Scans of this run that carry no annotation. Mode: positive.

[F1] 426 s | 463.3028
x = [91.0564, 98.9856, 127.0322, 133.0869, 142.0553, 155.0109, 195.0048, 198.0529, 214.0742, 240.1561, 292.2997, 294.3145, 312.3250, 337.1653, 377.1862, 392.2899, 448.3214, 463.3031]
rel = [0.041, 0.060, 0.036, 0.037, 0.043, 0.067, 0.038, 0.043, 0.036, 0.039, 0.054, 0.991, 0.193, 0.051, 0.042, 0.070, 0.072, 1.000]

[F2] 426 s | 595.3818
x = [103.0349, 120.1097, 133.0895, 166.0947, 180.1185, 184.0712, 235.1365, 255.1008, 269.1840, 270.3235, 285.2649, 319.1138, 319.1642, 319.2214, 340.1784, 349.1871, 375.2466, 595.3813]
rel = [0.049, 0.059, 0.056, 0.044, 0.048, 0.043, 0.043, 0.066, 0.043, 0.060, 0.066, 0.043, 0.084, 0.117, 0.044, 0.048, 0.057, 1.000]

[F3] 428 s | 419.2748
x = [98.9834, 140.0357, 140.0696, 142.0592, 147.1184, 155.0108, 155.0686, 158.0327, 184.0738, 215.0953, 223.0480, 292.1305, 293.1347, 326.8950, 333.1647, 337.1944, 379.2775, 419.2758]
rel = [0.041, 0.040, 0.045, 0.048, 0.064, 0.104, 0.043, 0.043, 0.134, 0.046, 0.045, 0.055, 0.101, 0.041, 0.047, 0.052, 0.041, 1.000]

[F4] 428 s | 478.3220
x = [109.0027, 109.1034, 136.0199, 149.0310, 155.0135, 162.1297, 165.1149, 173.0211, 179.1806, 198.0718, 258.0429, 319.2025, 341.3030, 417.1630, 434.2531, 435.3210, 475.3385, 478.3216]
rel = [0.052, 0.040, 0.039, 0.047, 0.088, 0.051, 0.038, 0.038, 0.047, 0.039, 0.042, 0.041, 0.146, 0.039, 0.052, 0.042, 0.077, 1.000]

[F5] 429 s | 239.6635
x = [123.0403, 141.1022, 143.0748, 147.0431, 150.0522, 151.0901, 160.0435, 165.1049, 167.0699, 168.0551, 181.0865, 189.0987, 190.1032, 203.1091, 204.1174, 215.7521, 218.1342, 218.2089]
rel = [0.134, 0.124, 0.219, 0.140, 0.140, 0.231, 0.149, 0.138, 0.134, 0.252, 0.128, 0.132, 0.140, 0.229, 0.508, 0.130, 1.000, 0.138]

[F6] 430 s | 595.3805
x = [104.1039, 270.3074, 282.2715, 287.1688, 301.8714, 313.1410, 315.2270, 321.2378, 346.0964, 368.9735, 417.0662, 441.3625, 477.2274, 495.0710, 497.0821, 498.1846, 515.2826, 595.3828]
rel = [0.188, 0.158, 0.129, 0.152, 0.131, 0.188, 0.210, 0.165, 0.129, 0.154, 0.137, 0.143, 0.146, 0.199, 0.210, 0.141, 0.139, 1.000]

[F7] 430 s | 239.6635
x = [136.0548, 137.0723, 151.0880, 154.1102, 157.0907, 158.8987, 164.0950, 165.1047, 167.0750, 181.0856, 189.0986, 196.1069, 203.1106, 204.1188, 210.1217, 218.0967, 218.1334, 225.1356]
rel = [0.057, 0.148, 0.266, 0.086, 0.115, 0.057, 0.066, 0.188, 0.059, 0.170, 0.062, 0.101, 0.163, 0.440, 0.056, 0.055, 1.000, 0.058]

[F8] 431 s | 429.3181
x = [111.1153, 123.1152, 127.1479, 141.1706, 145.1090, 156.1347, 163.2125, 166.0641, 167.0673, 174.1480, 192.1864, 261.1267, 297.2769, 324.3241, 325.3270, 326.3247, 339.2199, 429.3189]
rel = [0.022, 0.022, 0.022, 0.022, 0.028, 0.034, 0.023, 0.025, 0.029, 0.144, 0.023, 0.023, 0.131, 1.000, 0.152, 0.024, 0.031, 0.855]

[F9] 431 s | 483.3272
x = [133.0842, 134.0864, 151.1523, 241.0752, 257.1562, 308.3363, 309.3393, 310.3120, 311.3105, 311.3389, 322.3467, 341.3042, 342.3053, 366.3243, 451.2397, 480.3293, 481.2615, 481.3268]
rel = [0.331, 0.096, 0.097, 0.107, 0.105, 0.099, 0.105, 0.345, 0.201, 0.114, 0.097, 1.000, 0.309, 0.107, 0.107, 0.470, 0.094, 0.193]

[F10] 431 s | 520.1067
x = [104.1075, 125.0006, 184.0723, 185.0718, 212.1205, 347.2029, 433.1159, 456.1302, 463.0491, 465.0438, 479.0809, 480.0844, 481.0772, 482.0804, 497.0950, 500.0941, 517.3728, 518.3757]
rel = [0.275, 0.091, 1.000, 0.090, 0.108, 0.116, 0.105, 0.125, 0.174, 0.228, 0.794, 0.342, 0.226, 0.120, 0.123, 0.125, 0.399, 0.425]

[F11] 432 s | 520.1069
x = [104.1074, 146.9779, 184.0716, 341.2996, 346.4215, 385.7705, 401.2318, 433.2021, 435.1088, 463.0446, 464.0510, 465.0442, 478.3279, 479.0790, 480.0822, 481.0827, 497.0770, 517.3693]
rel = [0.329, 0.115, 1.000, 0.142, 0.139, 0.114, 0.106, 0.108, 0.147, 0.252, 0.260, 0.173, 0.121, 0.748, 0.115, 0.314, 0.137, 0.317]

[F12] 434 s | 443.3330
x = [104.1092, 120.0553, 122.0697, 127.0568, 143.0450, 149.0335, 162.9408, 180.9599, 225.0417, 227.1712, 258.2731, 265.2780, 285.1878, 286.0042, 291.1743, 399.7917, 434.2455, 443.3318]
rel = [0.115, 0.145, 0.096, 0.107, 0.095, 0.092, 0.092, 0.138, 0.098, 0.092, 0.173, 0.103, 0.118, 0.093, 0.117, 0.103, 0.104, 1.000]

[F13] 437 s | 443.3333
x = [124.9371, 147.1104, 154.9403, 155.1423, 159.1192, 162.9433, 177.0476, 184.0756, 198.9693, 203.0758, 220.9334, 264.2668, 283.6858, 289.1933, 293.1722, 402.2917, 421.3149, 443.3342]
rel = [0.077, 0.080, 0.105, 0.094, 0.084, 0.080, 0.090, 0.130, 0.077, 0.102, 0.098, 0.092, 0.081, 0.083, 0.078, 0.083, 0.084, 1.000]

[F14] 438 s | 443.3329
x = [111.1173, 134.0219, 149.1354, 150.9812, 162.9484, 180.9598, 183.1189, 184.0697, 198.9665, 253.1393, 269.1057, 271.3147, 285.1038, 285.1923, 303.1834, 337.2005, 386.1962, 443.3324]
rel = [0.079, 0.077, 0.082, 0.082, 0.082, 0.083, 0.069, 0.073, 0.079, 0.075, 0.087, 0.070, 0.104, 0.083, 0.078, 0.081, 0.093, 1.000]

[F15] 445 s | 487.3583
x = [104.1071, 138.0536, 145.9914, 147.1176, 165.0332, 176.9920, 229.0012, 252.0965, 264.2622, 265.2714, 291.2250, 327.1826, 427.2602, 445.2696, 448.3049, 485.4215, 485.6668, 487.3601]
rel = [0.074, 0.080, 0.067, 0.084, 0.119, 0.069, 0.067, 0.080, 0.076, 0.067, 0.079, 0.071, 0.070, 0.070, 0.071, 0.071, 0.084, 1.000]

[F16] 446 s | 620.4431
x = [104.1052, 109.0734, 120.0880, 130.0975, 184.0748, 239.1776, 291.1032, 291.2402, 302.9290, 321.2458, 337.1788, 341.2428, 477.9788, 482.3566, 506.3058, 512.4073, 540.0009, 620.4431]
rel = [0.062, 0.074, 0.079, 0.067, 0.134, 0.073, 0.076, 0.070, 0.072, 0.124, 0.066, 0.063, 0.091, 0.066, 0.062, 0.079, 0.080, 1.000]

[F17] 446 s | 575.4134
x = [104.1068, 116.0683, 133.0847, 149.0238, 184.0739, 185.0745, 204.0941, 251.1300, 271.3312, 286.3102, 293.2575, 296.2472, 301.1397, 307.1788, 395.1667, 410.7770, 428.3147, 575.4125]
rel = [0.085, 0.074, 0.083, 0.076, 0.118, 0.070, 0.074, 0.084, 0.115, 0.073, 0.083, 0.067, 0.070, 0.066, 0.078, 0.069, 0.069, 1.000]

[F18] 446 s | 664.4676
x = [184.0723, 204.0856, 264.2691, 308.3331, 327.2281, 335.2463, 339.2821, 341.3125, 367.7257, 370.2422, 485.2468, 506.3460, 520.3986, 527.3600, 529.9241, 554.4178, 617.0602, 664.4675]
rel = [0.144, 0.139, 0.147, 0.135, 0.154, 0.135, 0.252, 0.149, 0.168, 0.164, 0.135, 0.142, 0.137, 0.147, 0.156, 0.156, 0.135, 1.000]

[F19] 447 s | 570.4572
x = [106.0572, 133.0861, 134.0902, 161.1207, 177.1090, 186.0737, 195.1279, 221.1358, 239.1461, 270.3159, 291.1913, 292.2411, 294.3137, 311.2555, 327.2026, 337.2079, 371.2225, 479.0614]
rel = [0.049, 1.000, 0.119, 0.115, 0.426, 0.053, 0.066, 0.062, 0.127, 0.067, 0.049, 0.053, 0.056, 0.054, 0.108, 0.094, 0.169, 0.055]

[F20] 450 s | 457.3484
x = [98.0985, 111.0817, 124.0853, 124.9993, 133.0663, 154.9394, 155.0037, 156.1331, 159.0490, 162.9459, 174.1482, 198.9693, 199.2246, 258.0399, 265.2683, 325.3053, 418.2033, 457.3483]
rel = [0.122, 0.090, 0.079, 0.088, 0.095, 0.083, 0.092, 0.082, 0.104, 0.100, 0.185, 0.086, 0.097, 0.136, 0.093, 0.203, 0.083, 1.000]

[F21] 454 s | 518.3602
x = [91.0564, 105.0736, 108.0357, 113.0915, 129.1017, 140.1379, 184.0716, 251.1286, 330.2138, 346.3478, 347.3461, 348.3559, 349.1724, 364.3537, 425.3109, 445.3469, 502.3725, 518.3626]
rel = [0.154, 0.167, 0.167, 0.158, 0.154, 0.174, 0.225, 0.161, 0.209, 1.000, 0.599, 0.172, 0.165, 0.466, 0.170, 0.229, 0.156, 0.227]

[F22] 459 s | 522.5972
x = [104.1063, 125.0882, 130.1609, 133.0846, 164.9235, 177.0926, 184.0712, 228.1838, 293.1893, 305.2237, 316.1775, 337.2042, 358.3664, 366.2518, 366.7542, 392.2910, 479.3268, 522.5961]
rel = [0.361, 0.152, 0.142, 0.110, 0.132, 0.132, 0.531, 0.138, 0.146, 0.110, 0.114, 0.120, 0.120, 0.206, 0.136, 0.140, 0.118, 1.000]

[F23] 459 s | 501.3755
x = [104.1031, 110.0721, 113.0556, 123.1195, 125.0793, 159.0816, 163.0169, 202.1420, 211.0996, 219.1317, 267.0520, 271.2067, 339.2845, 360.1938, 370.3606, 422.2988, 425.9219, 501.3778]
rel = [0.125, 0.125, 0.098, 0.110, 0.096, 0.103, 0.098, 0.105, 0.127, 0.117, 0.098, 0.098, 0.096, 0.099, 0.101, 0.101, 0.101, 1.000]

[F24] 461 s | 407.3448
x = [93.0762, 100.9712, 127.0770, 140.0389, 152.1045, 153.1261, 162.9434, 184.0714, 195.1223, 224.1778, 246.2259, 264.2656, 265.2740, 266.2697, 313.2017, 323.2037, 335.1680, 364.2611]
rel = [0.121, 0.139, 0.121, 0.301, 0.132, 0.117, 0.119, 1.000, 0.471, 0.132, 0.119, 0.583, 0.142, 0.153, 0.164, 0.126, 0.144, 0.130]

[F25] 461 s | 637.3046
x = [117.0943, 159.0817, 169.1369, 184.0730, 184.1077, 253.2724, 335.2616, 337.0215, 353.2707, 393.0833, 396.3651, 525.1776, 526.1827, 581.2421, 582.2427, 583.2498, 635.4506, 637.3082]
rel = [0.087, 0.072, 0.078, 0.129, 0.073, 0.074, 0.073, 0.107, 0.077, 0.286, 0.071, 0.358, 0.166, 1.000, 0.331, 0.141, 0.073, 0.370]

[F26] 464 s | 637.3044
x = [124.0839, 146.0971, 148.1248, 189.1622, 264.2662, 277.1811, 280.0912, 337.0238, 337.2115, 338.0285, 393.0869, 525.1747, 526.1781, 581.2427, 582.2491, 583.2524, 634.4536, 637.3031]
rel = [0.077, 0.077, 0.077, 0.084, 0.084, 0.073, 0.075, 0.167, 0.077, 0.135, 0.292, 0.634, 0.098, 1.000, 0.304, 0.154, 0.083, 0.513]

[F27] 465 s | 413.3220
x = [104.1071, 121.0090, 133.0961, 157.0672, 165.1661, 181.0257, 181.1257, 184.0703, 185.0780, 264.2689, 268.0926, 321.2303, 331.2153, 337.1958, 338.2092, 365.2253, 411.3612, 413.3205]
rel = [0.154, 0.126, 0.152, 0.143, 0.132, 0.173, 0.128, 0.273, 0.171, 0.325, 0.132, 0.126, 0.154, 0.237, 0.126, 0.139, 0.143, 1.000]

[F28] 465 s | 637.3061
x = [184.0719, 296.2951, 313.1198, 337.1715, 337.2019, 393.0838, 442.7458, 469.1177, 525.1812, 526.1835, 527.1893, 576.5067, 581.2443, 582.2410, 583.2524, 633.4412, 634.4621, 637.3049]
rel = [0.106, 0.059, 0.065, 0.062, 0.079, 0.209, 0.067, 0.112, 0.319, 0.098, 0.087, 0.070, 1.000, 0.179, 0.167, 0.059, 0.110, 0.147]

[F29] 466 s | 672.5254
x = [113.0768, 115.0768, 133.0856, 150.1057, 177.1098, 177.1483, 184.0712, 204.0920, 207.1756, 279.0410, 309.3008, 327.2097, 349.2172, 356.2548, 415.2548, 459.2747, 460.2812, 461.0897]
rel = [0.145, 0.146, 1.000, 0.123, 0.652, 0.133, 0.176, 0.137, 0.119, 0.115, 0.121, 0.129, 0.252, 0.125, 0.148, 0.490, 0.178, 0.131]

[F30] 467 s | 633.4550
x = [129.0974, 133.0827, 156.0500, 184.0734, 239.0434, 265.1761, 321.2129, 336.9016, 337.1717, 367.2572, 400.3328, 469.1283, 479.3294, 495.4135, 505.8455, 525.1822, 581.2418, 633.4561]
rel = [0.087, 0.087, 0.094, 0.212, 0.082, 0.082, 0.085, 0.078, 0.082, 0.082, 0.101, 0.079, 0.086, 0.086, 0.082, 0.191, 0.811, 1.000]

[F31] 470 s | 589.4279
x = [104.1084, 134.0932, 152.0896, 184.0778, 191.1404, 264.2711, 314.8948, 325.2115, 335.1775, 336.1535, 349.1759, 376.3023, 495.0752, 495.2597, 496.0688, 497.0486, 503.3485, 589.4276]
rel = [0.127, 0.039, 0.048, 0.035, 0.034, 0.033, 0.035, 0.034, 0.037, 0.039, 0.039, 0.044, 0.065, 0.044, 0.047, 0.034, 0.037, 1.000]

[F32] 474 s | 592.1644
x = [120.0858, 124.0831, 162.0741, 196.0555, 197.0532, 199.1011, 223.0986, 253.0919, 275.1659, 286.3101, 317.2086, 426.3159, 456.1384, 495.0756, 496.0815, 497.0739, 498.0680, 590.4327]
rel = [0.087, 0.076, 0.079, 0.067, 0.067, 0.070, 0.090, 0.065, 0.080, 0.096, 0.068, 0.075, 0.083, 1.000, 0.076, 0.385, 0.090, 0.146]

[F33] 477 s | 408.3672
x = [107.0730, 121.1031, 124.9984, 133.0857, 177.1086, 184.0731, 192.9588, 195.1212, 225.1611, 250.2524, 264.2662, 297.3260, 329.2934, 337.1994, 337.3212, 349.2397, 352.3558, 368.1757]
rel = [0.271, 0.140, 0.168, 0.584, 0.143, 1.000, 0.143, 0.441, 0.133, 0.147, 0.591, 0.163, 0.166, 0.212, 0.136, 0.156, 0.133, 0.138]

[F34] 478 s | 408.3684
x = [98.9915, 104.1072, 125.0013, 127.0747, 133.0841, 162.9408, 177.1104, 184.0722, 185.0728, 195.1229, 196.1250, 231.0485, 264.2672, 264.3052, 266.2794, 331.2184, 333.0810, 347.2990]
rel = [0.138, 0.170, 0.271, 0.136, 0.318, 0.142, 0.194, 1.000, 0.206, 0.134, 0.136, 0.134, 0.613, 0.140, 0.123, 0.208, 0.123, 0.156]

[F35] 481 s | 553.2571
x = [133.0892, 144.0786, 155.0457, 182.9548, 182.9871, 184.0709, 196.0860, 227.0381, 286.3023, 319.1860, 331.2119, 337.2051, 338.0038, 339.2551, 355.0780, 419.1812, 478.3293, 553.2542]
rel = [0.142, 0.157, 0.115, 0.138, 0.132, 0.495, 0.122, 0.113, 0.122, 0.120, 0.118, 0.161, 0.138, 0.120, 0.142, 0.175, 0.264, 1.000]

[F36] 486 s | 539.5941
x = [104.1074, 124.9993, 184.0728, 186.9914, 223.0601, 258.2764, 265.1648, 282.3084, 284.3325, 286.3104, 311.2722, 478.3236, 492.5488, 498.5038, 499.3205, 506.3684, 520.5866, 539.5916]
rel = [1.000, 0.209, 0.365, 0.152, 0.139, 0.156, 0.156, 0.196, 0.137, 0.262, 0.129, 0.302, 0.221, 0.133, 0.205, 0.196, 0.171, 0.730]

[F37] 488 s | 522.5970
x = [97.1039, 184.0743, 207.0753, 229.0403, 240.2145, 270.3146, 276.1691, 319.1990, 320.1978, 320.3258, 348.3598, 349.3630, 366.3728, 367.3688, 387.1812, 434.3363, 446.3399, 522.5948]
rel = [0.078, 0.132, 0.041, 0.042, 0.041, 0.052, 0.041, 0.042, 0.046, 0.044, 0.333, 0.076, 0.114, 0.069, 0.043, 0.042, 0.044, 1.000]

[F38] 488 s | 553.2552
x = [117.0726, 133.0639, 133.0846, 136.0871, 178.1124, 184.0711, 258.2799, 272.2880, 278.1482, 286.3094, 287.3092, 299.0635, 339.2312, 419.1722, 422.4048, 473.3393, 513.0505, 553.2545]
rel = [0.113, 0.117, 0.123, 0.104, 0.130, 0.208, 0.123, 0.106, 0.119, 0.136, 0.106, 0.112, 0.126, 0.158, 0.126, 0.113, 0.106, 1.000]

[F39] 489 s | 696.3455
x = [99.0924, 165.1082, 184.0718, 185.0743, 301.1426, 326.2268, 335.1738, 337.1931, 391.2835, 436.8297, 525.1797, 537.3768, 581.2509, 582.2369, 637.3028, 638.3042, 659.2848, 660.2807]
rel = [0.183, 0.264, 0.346, 0.226, 0.199, 0.248, 0.163, 0.159, 0.188, 0.221, 0.245, 0.168, 0.298, 0.238, 0.373, 0.440, 1.000, 0.171]

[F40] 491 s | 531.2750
x = [91.0547, 102.0509, 103.0554, 104.0658, 119.0859, 120.0899, 129.0592, 133.0644, 135.0803, 139.1493, 199.1148, 211.1087, 263.1260, 264.1288, 271.1713, 350.2363, 397.1932, 427.2531]
rel = [0.030, 0.030, 0.026, 0.028, 1.000, 0.202, 0.027, 0.191, 0.065, 0.025, 0.040, 0.025, 0.094, 0.044, 0.029, 0.027, 0.032, 0.025]

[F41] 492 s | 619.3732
x = [112.0897, 132.8852, 144.0644, 184.0707, 188.1103, 210.1217, 231.1604, 264.2635, 268.0536, 269.2037, 281.2103, 286.3102, 301.2050, 333.2444, 334.2480, 356.2172, 410.3661, 540.0161]
rel = [0.416, 0.479, 0.401, 1.000, 0.416, 0.500, 0.493, 0.416, 0.387, 0.416, 0.444, 0.718, 0.570, 0.458, 0.711, 0.387, 0.423, 0.852]

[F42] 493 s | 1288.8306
x = [184.0758, 187.0730, 204.0884, 207.0440, 313.2745, 553.2342, 637.2989, 638.3148, 756.5429, 757.5514, 758.5706, 759.5646, 759.6487, 759.7142, 760.5831, 761.5795, 763.2424, 809.5670]
rel = [0.136, 0.098, 0.102, 0.144, 0.118, 0.100, 0.293, 0.094, 0.247, 0.109, 1.000, 0.325, 0.116, 0.096, 0.515, 0.107, 0.109, 0.116]

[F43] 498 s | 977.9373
x = [330.2250, 339.2828, 340.3517, 341.1525, 341.2675, 341.3000, 344.2585, 630.6224, 631.6332, 637.3093, 638.3058, 654.3294, 655.3430, 659.2883, 660.2933, 660.8207, 661.2902, 780.5506]
rel = [0.132, 0.135, 0.131, 0.175, 0.170, 0.141, 0.183, 0.144, 0.170, 0.554, 0.172, 0.205, 0.241, 1.000, 0.645, 0.137, 0.299, 0.127]

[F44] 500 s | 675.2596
x = [143.0665, 184.0730, 185.0839, 258.2797, 283.2677, 286.2970, 313.2718, 351.2374, 393.0862, 525.1812, 537.5228, 581.2440, 582.2532, 584.8564, 637.3048, 638.2995, 659.2681, 675.2616]
rel = [0.118, 0.637, 0.145, 0.099, 0.116, 0.102, 0.232, 0.109, 0.099, 0.242, 0.145, 1.000, 0.136, 0.102, 0.800, 0.104, 0.104, 0.133]

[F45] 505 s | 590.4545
x = [104.1087, 105.1095, 125.0000, 157.0847, 168.0708, 169.1498, 177.1324, 181.0215, 184.0736, 185.0769, 224.1035, 263.2487, 351.1702, 369.3592, 528.3327, 528.3595, 588.4238, 590.4543]
rel = [1.000, 0.124, 0.120, 0.073, 0.074, 0.076, 0.084, 0.081, 0.224, 0.070, 0.073, 0.075, 0.076, 0.093, 0.070, 0.124, 0.084, 0.222]

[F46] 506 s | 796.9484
x = [168.0640, 184.0714, 204.0841, 205.0884, 258.2753, 292.0945, 366.1386, 367.1407, 368.1369, 520.5143, 521.5115, 526.3289, 538.5189, 569.2081, 653.5534, 732.2739, 733.2758, 737.4860]
rel = [0.214, 0.665, 0.201, 0.115, 0.123, 0.134, 1.000, 0.282, 0.090, 0.097, 0.101, 0.092, 0.103, 0.140, 0.115, 0.104, 0.093, 0.093]

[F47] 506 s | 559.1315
x = [83.8892, 119.0838, 150.0497, 178.1100, 184.0780, 184.1805, 223.0586, 225.0580, 268.9039, 284.2890, 287.0070, 342.0145, 355.0661, 356.0656, 357.0675, 358.0627, 359.0504, 559.1289]
rel = [0.108, 0.108, 0.099, 0.106, 0.120, 0.124, 0.101, 0.284, 0.136, 0.106, 0.112, 0.098, 0.145, 0.101, 0.348, 0.159, 0.129, 1.000]

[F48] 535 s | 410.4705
x = [116.0567, 121.1084, 172.1132, 183.2052, 184.0739, 186.2215, 187.1954, 204.0828, 212.2334, 214.2509, 242.2814, 264.2662, 273.2568, 319.2029, 348.3558, 371.2144, 391.1581, 410.4705]
rel = [0.064, 0.075, 0.070, 0.059, 0.169, 0.069, 0.066, 0.062, 0.069, 0.138, 0.075, 0.105, 0.066, 0.078, 0.062, 0.066, 0.076, 1.000]

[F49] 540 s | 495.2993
x = [149.0967, 158.1553, 184.0713, 210.1044, 249.1575, 249.2359, 312.3043, 353.2744, 383.1943, 386.0910, 421.1887, 431.3672, 452.2115, 452.3637, 477.3359, 493.2133, 493.2935, 495.3019]
rel = [0.097, 0.156, 0.086, 0.082, 0.123, 0.103, 0.099, 0.111, 0.093, 0.099, 0.084, 0.111, 0.086, 0.107, 0.091, 0.091, 0.093, 1.000]

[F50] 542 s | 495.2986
x = [135.1173, 137.0560, 155.1152, 163.0652, 165.1636, 172.1204, 178.1631, 184.0726, 209.1546, 225.0537, 264.2592, 269.3082, 270.2845, 356.0222, 363.1959, 453.3789, 493.3156, 495.2990]
rel = [0.094, 0.097, 0.117, 0.094, 0.102, 0.114, 0.082, 0.089, 0.084, 0.082, 0.082, 0.129, 0.085, 0.089, 0.085, 0.082, 0.082, 1.000]

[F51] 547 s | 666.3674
x = [184.0735, 271.2070, 279.1203, 280.1258, 295.1330, 335.1731, 453.1166, 509.1880, 510.1928, 565.2455, 566.2479, 567.2610, 621.3109, 621.4130, 622.3085, 623.3223, 644.2889, 645.3324]
rel = [0.155, 0.201, 0.309, 0.102, 0.096, 0.126, 0.129, 0.177, 0.187, 0.204, 0.135, 0.121, 1.000, 0.100, 0.344, 0.127, 0.110, 0.160]

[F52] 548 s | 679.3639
x = [184.0699, 213.1620, 215.1405, 223.0505, 243.1722, 271.2027, 279.1125, 335.1748, 453.1215, 509.1844, 510.1886, 512.1874, 565.2473, 566.2501, 621.3102, 622.3110, 643.2887, 677.5281]
rel = [0.327, 0.184, 0.216, 0.133, 0.122, 0.550, 0.512, 0.576, 0.210, 1.000, 0.266, 0.135, 0.973, 0.299, 0.994, 0.269, 0.629, 0.123]

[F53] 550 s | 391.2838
x = [109.1026, 137.1003, 138.9054, 149.0214, 150.0222, 160.1115, 184.0733, 226.1049, 227.1943, 229.0077, 264.2724, 279.1908, 279.2273, 316.2056, 347.2292, 373.3435, 389.2108, 389.3167]
rel = [0.139, 0.147, 0.120, 1.000, 0.139, 0.159, 0.353, 0.120, 0.139, 0.118, 0.130, 0.108, 0.111, 0.118, 0.159, 0.130, 0.111, 0.132]

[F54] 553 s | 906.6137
x = [155.1424, 184.0781, 223.0512, 271.2048, 286.1690, 286.3063, 291.2288, 335.1773, 341.3505, 353.1884, 436.2945, 565.2466, 566.2456, 567.2477, 621.3116, 622.3100, 623.3201, 624.3251]
rel = [0.083, 0.093, 0.083, 0.094, 0.081, 0.379, 0.083, 0.098, 0.088, 0.081, 0.081, 0.195, 0.089, 0.108, 1.000, 0.500, 0.106, 0.110]

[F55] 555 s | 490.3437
x = [249.0776, 261.0763, 263.0844, 305.1318, 306.1346, 321.2343, 360.3075, 361.1903, 361.2507, 362.1933, 362.2285, 363.2011, 395.2223, 417.2550, 418.2566, 473.3235, 488.3700, 488.8270]
rel = [0.068, 0.044, 0.051, 0.153, 0.054, 0.052, 0.054, 1.000, 0.047, 0.149, 0.059, 0.049, 0.047, 0.313, 0.213, 0.117, 0.048, 0.065]

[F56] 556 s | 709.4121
x = [184.0732, 184.1158, 185.0748, 186.0762, 187.0802, 187.1085, 188.0859, 215.1190, 264.2723, 315.2447, 413.2686, 414.2735, 486.4828, 565.4955, 565.5493, 621.3048, 643.2955, 644.2884]
rel = [1.000, 0.058, 0.384, 0.382, 0.108, 0.054, 0.060, 0.050, 0.079, 0.050, 0.202, 0.052, 0.052, 0.059, 0.053, 0.073, 0.198, 0.090]

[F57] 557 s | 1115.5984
x = [473.3192, 489.3589, 491.3742, 492.3318, 492.3847, 493.3451, 494.3761, 494.5573, 495.3003, 496.3016, 496.5354, 497.3002, 498.4109, 621.3045, 643.2879, 644.2899, 809.5901, 813.4069]
rel = [0.173, 0.195, 0.137, 0.143, 0.121, 0.153, 0.125, 0.123, 1.000, 0.485, 0.131, 0.372, 0.119, 0.165, 0.346, 0.262, 0.183, 0.169]

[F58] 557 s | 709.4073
x = [90.0917, 172.1309, 184.0724, 185.0746, 186.0767, 187.0840, 233.1748, 239.0916, 286.1187, 321.1880, 413.2621, 469.3135, 509.1834, 565.5580, 566.5632, 621.3097, 643.2952, 644.2928]
rel = [0.043, 0.053, 1.000, 0.318, 0.286, 0.053, 0.050, 0.055, 0.042, 0.048, 0.046, 0.046, 0.056, 0.051, 0.070, 0.044, 0.131, 0.073]

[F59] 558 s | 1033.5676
x = [184.0767, 289.1631, 409.2718, 409.3965, 410.4701, 411.2044, 411.3877, 411.4686, 413.2652, 413.3375, 414.2661, 621.3101, 622.3076, 643.2900, 644.2946, 645.2990, 661.3032, 725.7378]
rel = [0.076, 0.047, 0.050, 0.063, 0.070, 0.051, 0.046, 0.071, 1.000, 0.054, 0.197, 0.076, 0.078, 0.531, 0.117, 0.081, 0.073, 0.053]

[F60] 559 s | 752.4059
x = [130.0978, 130.1591, 132.1036, 134.0733, 146.9847, 184.0725, 271.2005, 272.2064, 361.2758, 364.2581, 385.2713, 386.2776, 389.2997, 621.3096, 622.3074, 694.5178, 697.5021, 748.6091]
rel = [0.113, 0.089, 0.143, 0.041, 0.091, 1.000, 0.046, 0.042, 0.044, 0.095, 0.194, 0.085, 0.046, 0.081, 0.060, 0.062, 0.048, 0.038]

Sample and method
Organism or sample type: Homo sapiens
Acquired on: maXis
Material: cystic fibrosis sputum
Treatment: uncultured sputum
Clinical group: cystic fibrosis
Project: WinCF pH Experiment Dec 2015
Keywords: Cystic Fibrosis
Repository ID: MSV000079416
